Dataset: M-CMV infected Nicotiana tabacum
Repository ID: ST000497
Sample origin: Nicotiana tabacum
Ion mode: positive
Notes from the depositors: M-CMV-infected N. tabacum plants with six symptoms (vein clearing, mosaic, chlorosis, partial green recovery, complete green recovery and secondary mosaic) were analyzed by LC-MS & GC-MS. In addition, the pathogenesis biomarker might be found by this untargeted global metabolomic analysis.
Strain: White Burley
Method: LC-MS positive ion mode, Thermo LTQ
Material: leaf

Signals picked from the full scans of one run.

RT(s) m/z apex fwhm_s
167 362.2 2.2e4 3
167 380.1 2.0e4 2
167 583.1 1.9e4 3
167 347.0 1.8e4 4
167 421.2 1.7e4 3
167 498.1 1.6e4 4
167 384.0 1.5e4 3
167 466.0 1.4e4 2
167 477.4 6.5e4 3
167 376.0 6.0e4 2
167 224.1 5.5e4 3
167 351.1 3.5e4 3
167 419.4 3.0e4 2
167 340.3 2.9e4 2
167 160.2 2.8e4 12
167 388.3 2.2e4 3
167 379.3 2.0e4 4
167 487.2 1.7e4 4
167 154.1 1.5e4 3
168 339.4 2.1e4 2
168 352.1 1.9e4 4
168 350.4 1.5e4 6
168 589.5 1.4e4 2
168 361.5 1.3e4 2
168 287.0 4.5e4 12
168 445.5 4.3e4 3
168 352.2 2.9e4 6
168 464.1 2.5e4 3
168 241.2 2.3e4 2
168 321.3 1.7e4 8
168 429.3 1.6e4 3
168 330.3 1.5e4 4
168 374.2 2.5e4 2
168 162.0 2.0e4 7
169 195.1 5.2e4 11
169 291.0 2.7e4 3
169 353.1 1.9e4 5
169 640.6 1.8e4 2
169 437.4 1.4e4 3
169 430.4 6.1e4 2
169 183.1 2.8e4 11
169 320.6 2.2e4 4
169 175.1 1.5e4 5
170 406.2 7.5e4 2
170 184.1 5.1e4 6
170 167.0 4.2e4 7
170 174.1 3.7e4 3
170 411.4 3.4e4 2
170 375.3 2.8e4 3
170 405.5 1.9e4 2
170 235.1 1.8e4 10
170 566.3 1.6e4 7
170 309.3 1.6e4 10
170 335.2 1.5e4 3
170 452.1 1.4e4 5
170 266.1 6.0e4 2
170 317.3 3.9e4 2
170 245.3 3.4e4 3
170 301.3 2.9e4 19
170 318.2 1.8e4 3
170 496.5 1.8e4 2
170 400.4 1.7e4 5
171 302.2 4.1e4 2
171 398.3 2.1e4 2
171 328.3 1.7e4 5
171 334.3 1.6e4 3
171 340.3 5.8e4 2
171 252.1 4.8e4 2
171 257.2 4.8e4 2
171 347.4 1.8e4 9
171 332.2 1.6e4 8
171 339.3 3.5e4 2
171 742.6 2.8e4 3
171 341.3 2.4e4 2
171 465.2 2.0e4 2
171 403.3 1.5e4 3
172 425.3 3.9e4 2
172 179.3 1.8e4 6
172 530.4 1.5e4 2
172 329.3 1.4e4 5
172 260.1 2.5e4 3
172 536.1 1.4e4 9
173 356.0 4.4e4 2
173 380.2 1.7e4 6
173 261.2 1.4e4 4
173 286.3 3.0e4 4
173 563.0 2.3e4 2
173 355.2 1.5e4 3
173 462.1 1.5e4 4
173 416.4 5.6e4 2
173 256.2 4.3e4 3
173 178.1 3.6e4 3
173 600.5 2.9e4 3
173 284.2 2.5e4 2
173 393.3 1.9e4 3
173 291.3 1.8e4 5
173 297.0 1.6e4 10
173 664.3 1.4e4 3
173 249.1 1.4e4 4
174 209.3 3.0e4 6
